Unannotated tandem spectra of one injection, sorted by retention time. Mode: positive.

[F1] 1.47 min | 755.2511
**++++ [above 50% of base peak]** 167.082 227.103 296.124 365.146 413.203
**+++ [15-50%]** 139.087 199.108 209.056 229.118 250.118 344.183 393.141 522.186 639.263

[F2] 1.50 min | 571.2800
**++++ [above 50% of base peak]** 230.114
**+++ [15-50%]** 187.108 213.087 215.140
**++ [4-15%]** 86.097 133.061 197.129 243.134 268.093 329.183
**+ [below 4%]** 84.081 129.102 225.124 367.161

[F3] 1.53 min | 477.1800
**++++ [above 50% of base peak]** 229.155 378.128
**+++ [15-50%]** 110.071 150.055 151.063 214.053 235.069 237.121 249.090 263.064 281.074
**++ [4-15%]** 138.053 157.098 168.066

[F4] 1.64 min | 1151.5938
**++++ [above 50% of base peak]** 110.071 235.119
**+++ [15-50%]** 155.093 249.098 266.125 314.172 363.179
**++ [4-15%]** 166.062 217.119 221.104 248.114 276.110 1151.606
**+ [below 4%]** 207.125

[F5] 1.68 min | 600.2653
**++++ [above 50% of base peak]** 536.270 600.267
**+++ [15-50%]** 379.160 423.186 492.243
**++ [4-15%]** 129.102 251.137 282.106 308.157 335.134
**+ [below 4%]** 86.097 282.141 326.131 494.223

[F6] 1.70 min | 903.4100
**++++ [above 50% of base peak]** 449.200 477.197
**+++ [15-50%]** 350.133
**++ [4-15%]** 120.149 237.121 263.063 279.136 315.283 378.130 566.929

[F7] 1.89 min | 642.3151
**++++ [above 50% of base peak]** 212.103 327.166
**+++ [15-50%]** 86.097 167.082 184.108
**++ [4-15%]** 116.071 195.076 196.061 213.087 217.119 230.114 310.140 314.171 341.184

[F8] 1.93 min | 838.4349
**++++ [above 50% of base peak]** 110.071 235.119
**+++ [15-50%]** 155.093 249.098 266.125 363.178 573.314 838.433
**++ [4-15%]** 166.061 207.124 221.104 248.115 276.109 391.173

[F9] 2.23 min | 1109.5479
**++++ [above 50% of base peak]** 314.171
**+++ [15-50%]** 217.119 229.155
**++ [4-15%]** 86.097 126.055 183.150 195.113 211.145 296.160 391.233 419.229 427.256 617.332 635.342

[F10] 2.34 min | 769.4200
**++++ [above 50% of base peak]** 183.149 212.103 330.203 541.299
**+++ [15-50%]** 86.097 184.108 211.145 422.241
**++ [4-15%]** 167.082 195.077 201.123 215.140 309.156 312.192

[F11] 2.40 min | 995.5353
**++++ [above 50% of base peak]** 110.072 191.082 312.192 346.152 363.179 474.211 684.347
**+++ [15-50%]** 155.093 215.139 266.125 446.216 656.352 995.531
**++ [4-15%]** 181.097

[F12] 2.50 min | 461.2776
**++++ [above 50% of base peak]** 461.276
**+++ [15-50%]** 251.135 364.222
**++ [4-15%]** 110.069 138.051 154.082 318.215 348.190
**+ [below 4%]** 223.156 233.126 246.121 346.173 346.211 364.186

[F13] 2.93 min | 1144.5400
**++++ [above 50% of base peak]** 1144.539
**+++ [15-50%]** 369.189
**++ [4-15%]** 87.111 159.051 296.097 359.204 404.866 484.213 523.259 757.543 865.456
**+ [below 4%]** 136.170 378.029 543.378

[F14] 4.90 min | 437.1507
**++++ [above 50% of base peak]** 437.156
**++ [4-15%]** 210.186
**+ [below 4%]** 89.016 232.923

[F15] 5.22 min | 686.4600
**++++ [above 50% of base peak]** 120.966 164.008
**+++ [15-50%]** 523.474 545.455 643.428
**++ [4-15%]** 95.086
**+ [below 4%]** 81.070 83.086 96.867 109.101 145.998 497.865

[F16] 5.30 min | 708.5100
**++++ [above 50% of base peak]** 495.266 607.391
**+++ [15-50%]** 124.938 167.980 341.267 383.142 401.206 423.188 439.203 551.329 663.455
**++ [4-15%]** 185.991 287.196 466.229

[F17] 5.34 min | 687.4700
**++++ [above 50% of base peak]** 120.966 164.009
**+++ [15-50%]** 524.476 546.458 644.436
**++ [4-15%]** 81.070 95.085 165.012 460.359
**+ [below 4%]** 83.086 85.101 97.101 109.101 402.211

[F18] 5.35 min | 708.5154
**++++ [above 50% of base peak]** 439.204 495.267 607.392
**+++ [15-50%]** 167.980 341.269 383.141 401.207 466.234 551.328 663.456
**++ [4-15%]** 124.938 185.991 327.079 423.188

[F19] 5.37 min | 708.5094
**++++ [above 50% of base peak]** 167.980 439.204 495.267 607.393
**+++ [15-50%]** 124.937 287.195 341.270 383.142 401.206 466.231 551.330 663.452
**++ [4-15%]** 185.990 423.189

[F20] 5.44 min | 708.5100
**++++ [above 50% of base peak]** 439.204 495.266 551.329 607.392
**+++ [15-50%]** 167.980 341.270 383.141 401.207 663.456
**++ [4-15%]** 124.938 185.991 327.078 423.190 466.230

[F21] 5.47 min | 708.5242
**++++ [above 50% of base peak]** 439.203 495.266 551.329 607.392 663.454
**+++ [15-50%]** 167.980 341.269 383.141 401.207
**++ [4-15%]** 124.938 287.196 327.078 423.188 466.231

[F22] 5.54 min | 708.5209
**++++ [above 50% of base peak]** 439.204 495.267 551.329 607.392
**+++ [15-50%]** 167.980 383.142 663.455
**++ [4-15%]** 124.938 185.991 327.078 341.269 401.207 423.189 466.231

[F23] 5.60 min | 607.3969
**++++ [above 50% of base peak]** 439.204 495.267
**+++ [15-50%]** 327.078 383.141 551.329
**+ [below 4%]** 153.868

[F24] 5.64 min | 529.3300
**++++ [above 50% of base peak]** 274.106 334.126 386.229 446.253 485.333
**+++ [15-50%]** 333.144 358.236 402.268 404.977 418.258 445.269 510.879

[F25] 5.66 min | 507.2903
**++++ [above 50% of base peak]** 197.081 507.288
**+++ [15-50%]** 179.071 447.272
**++ [4-15%]** 107.085 133.064 135.080 151.076 161.060 239.092 253.141 395.164
**+ [below 4%]** 335.146 447.329

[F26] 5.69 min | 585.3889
**++++ [above 50% of base peak]** 421.256
**+++ [15-50%]** 171.065 317.186 335.193 585.388
**++ [4-15%]** 153.055 205.171 309.130 361.236 544.083
**+ [below 4%]** 89.060 271.181 289.191 525.366

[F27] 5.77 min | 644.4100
**++++ [above 50% of base peak]** 644.413
**+++ [15-50%]** 472.267 584.395
**++ [4-15%]** 360.142
**+ [below 4%]** 113.088 136.972 186.940

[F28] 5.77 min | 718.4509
**++++ [above 50% of base peak]** 718.451
**++ [4-15%]** 242.155 260.165 270.149 288.160 316.156 334.165 486.283 658.430
**+ [below 4%]** 293.173 352.177 430.223 542.346 598.408

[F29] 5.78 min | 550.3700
**++++ [above 50% of base peak]** 276.160 304.155 322.166 378.228 509.280
**+++ [15-50%]** 179.071 216.138 225.077 258.150 360.219 438.219 490.345 512.397
**++ [4-15%]** 226.081

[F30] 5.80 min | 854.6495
**++++ [above 50% of base peak]** 854.651
**+++ [15-50%]** 742.522
**++ [4-15%]** 190.847 254.770 261.797 278.176 356.810 410.048 548.362 613.555 630.399 639.078

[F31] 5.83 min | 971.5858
**++++ [above 50% of base peak]** 369.206 897.514 938.595 971.579
**+++ [15-50%]** 219.175 443.239 869.514 896.528
**++ [4-15%]** 301.178 459.232 694.365 703.410 734.433 915.519

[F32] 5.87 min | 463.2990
**++++ [above 50% of base peak]** 463.299
**+++ [15-50%]** 139.039 351.179
**++ [4-15%]** 179.030 239.051 290.146
**+ [below 4%]** 209.173 263.159 366.697 375.461 403.278

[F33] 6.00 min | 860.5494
**++++ [above 50% of base peak]** 860.551
**+++ [15-50%]** 800.529
**++ [4-15%]** 95.062 110.870 267.935 268.172 286.182 296.166 314.175 628.386

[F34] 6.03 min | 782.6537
**++++ [above 50% of base peak]** 253.071
**+++ [15-50%]** 163.076 181.050 209.081 271.081
**++ [4-15%]** 207.066 235.060
**+ [below 4%]** 130.976 181.086 315.135 418.206

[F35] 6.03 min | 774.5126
**++++ [above 50% of base peak]** 774.513
**+++ [15-50%]** 714.492
**++ [4-15%]** 242.154 260.165 270.149 288.159 306.171 316.155 334.166 352.176 430.221 542.346 602.365 654.474

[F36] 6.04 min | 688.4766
**++++ [above 50% of base peak]** 688.477
**+++ [15-50%]** 516.330 628.455
**++ [4-15%]** 216.139 234.150 244.133 249.110 262.143 290.139 308.149 404.205 576.352
**+ [below 4%]** 280.155 460.269

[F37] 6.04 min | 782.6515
**++++ [above 50% of base peak]** 181.050 253.071
**+++ [15-50%]** 163.076 209.081 271.081
**++ [4-15%]** 135.081 161.060 181.086 207.066 235.060 530.657
**+ [below 4%]** 103.023 184.810

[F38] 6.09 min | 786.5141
**++++ [above 50% of base peak]** 786.515
**+++ [15-50%]** 254.154 282.149 300.159 318.170 346.165 726.489
**++ [4-15%]** 272.166 273.149 328.155 364.178 554.345 614.367 666.475

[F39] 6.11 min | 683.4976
**++++ [above 50% of base peak]** 519.366 683.497
**+++ [15-50%]** 335.220
**++ [4-15%]** 308.150 391.286 407.244 466.668 470.950
**+ [below 4%]** 156.114 194.046 257.320 370.413

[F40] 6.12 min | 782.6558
**++++ [above 50% of base peak]** 181.049 253.071
**+++ [15-50%]** 163.076 209.081 235.060
**++ [4-15%]** 135.081 153.055 161.061 191.071 207.065 271.080 328.193 539.350 639.240

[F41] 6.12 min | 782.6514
**++++ [above 50% of base peak]** 181.050 253.071
**+++ [15-50%]** 163.075 207.066 209.082 271.083
**++ [4-15%]** 153.055 235.061 383.207 697.030
**+ [below 4%]** 133.859 179.844

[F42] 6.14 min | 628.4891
**++++ [above 50% of base peak]** 225.076 322.165
**+++ [15-50%]** 207.066 276.160 281.139 304.154
**++ [4-15%]** 161.060 179.071 197.081 202.223 299.147 434.289 473.964 602.856

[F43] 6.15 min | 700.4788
**++++ [above 50% of base peak]** 700.477
**++ [4-15%]** 228.139 246.149 256.134 274.144 292.154 302.138 320.149 416.205 528.329 588.353 640.455
**+ [below 4%]** 173.060 445.256

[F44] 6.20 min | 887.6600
**++++ [above 50% of base peak]** 887.666
**+++ [15-50%]** 663.407 775.532
**++ [4-15%]** 411.033 439.774 528.046 645.399
**+ [below 4%]** 106.110 474.711

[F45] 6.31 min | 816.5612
**++++ [above 50% of base peak]** 816.561
**+++ [15-50%]** 293.173 644.412 756.539
**++ [4-15%]** 270.148 288.160 302.137 316.157 362.161 391.280
**+ [below 4%]** 126.125 130.095

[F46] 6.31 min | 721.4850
**++++ [above 50% of base peak]** 721.488
**+++ [15-50%]** 221.082 249.076 267.087
**++ [4-15%]** 91.055 118.912 210.969 285.095 304.118 558.713

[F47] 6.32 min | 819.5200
**++++ [above 50% of base peak]** 819.524
**+++ [15-50%]** 213.091 231.101 259.097 277.108 287.090 305.102 323.113
**++ [4-15%]** 153.179 241.086 495.828 603.114 678.439 759.510

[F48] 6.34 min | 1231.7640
**++++ [above 50% of base peak]** 219.175
**+++ [15-50%]** 301.177 369.204 1157.681
**++ [4-15%]** 91.931 203.145 413.231 851.079 1231.756
**+ [below 4%]** 350.023 456.010 699.420

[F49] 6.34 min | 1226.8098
**++++ [above 50% of base peak]** 259.170
**+++ [15-50%]** 203.107
**++ [4-15%]** 163.039 219.102 219.175
**+ [below 4%]** 161.097 163.112 188.083 217.158 690.299 932.063 1179.979

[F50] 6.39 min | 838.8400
**++++ [above 50% of base peak]** 226.952
**+++ [15-50%]** 90.977 158.964 362.927
**++ [4-15%]** 294.940 430.913
**+ [below 4%]** 118.891 363.802 384.345 719.785

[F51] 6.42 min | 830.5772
**++++ [above 50% of base peak]** 830.577
**++ [4-15%]** 233.156 260.164 270.148 288.160 306.169 316.153 334.166 658.428 770.550
**+ [below 4%]** 275.750 477.317 486.282 596.213

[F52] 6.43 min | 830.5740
**++++ [above 50% of base peak]** 830.577
**+++ [15-50%]** 288.160 770.553
**++ [4-15%]** 260.164 270.149 306.170 334.165 658.432
**+ [below 4%]** 229.745 242.158 352.175 385.384 545.283 551.560

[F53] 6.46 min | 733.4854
**++++ [above 50% of base peak]** 733.487
**+++ [15-50%]** 233.081 279.086 297.097
**++ [4-15%]** 147.081 187.076 205.086 207.102 215.070 237.076 251.092 261.076 673.464
**+ [below 4%]** 217.087

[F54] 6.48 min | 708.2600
**++++ [above 50% of base peak]** 667.238
**+++ [15-50%]** 651.208
**++ [4-15%]** 333.032 337.011 383.082 403.806 528.307 630.108 669.224 708.265
**+ [below 4%]** 81.030 173.038

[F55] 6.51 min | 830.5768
**++++ [above 50% of base peak]** 830.577
**+++ [15-50%]** 242.154 288.160 770.554
**++ [4-15%]** 243.138 270.149 306.171 316.156 334.167 486.287 598.411 608.101 658.429
**+ [below 4%]** 433.190

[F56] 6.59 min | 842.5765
**++++ [above 50% of base peak]** 842.576
**+++ [15-50%]** 300.159 346.164
**++ [4-15%]** 254.154 282.149 318.171 328.154 364.177 670.429 782.553
**+ [below 4%]** 89.027 171.082 272.164 273.150

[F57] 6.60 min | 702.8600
**++++ [above 50% of base peak]** 226.952
**+++ [15-50%]** 90.977 158.965
**++ [4-15%]** 362.926
**+ [below 4%]** 182.105 301.787 312.730 430.914 504.107 676.571

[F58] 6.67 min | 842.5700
**++++ [above 50% of base peak]** 842.575
**+++ [15-50%]** 300.159 346.166
**++ [4-15%]** 254.154 272.164 282.149 328.153 364.178 498.277 523.228 605.598 652.305 730.767 782.551

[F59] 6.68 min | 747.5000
**++++ [above 50% of base peak]** 251.092 747.503
**+++ [15-50%]** 205.086 233.081 269.103
**++ [4-15%]** 189.092 223.095 251.117 687.479
**+ [below 4%]** 151.076 161.096 164.062 177.091 187.076

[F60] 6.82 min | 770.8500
**++++ [above 50% of base peak]** 226.952
**+++ [15-50%]** 90.977 158.964 362.928
**++ [4-15%]** 430.914
**+ [below 4%]** 113.067 204.254 633.269

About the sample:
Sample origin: Bacillus subtilis
Acquired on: Q Exactive
Material: whole cells
Medium: LB
Project: Bacilus subtilis fungus interaction II
Tags: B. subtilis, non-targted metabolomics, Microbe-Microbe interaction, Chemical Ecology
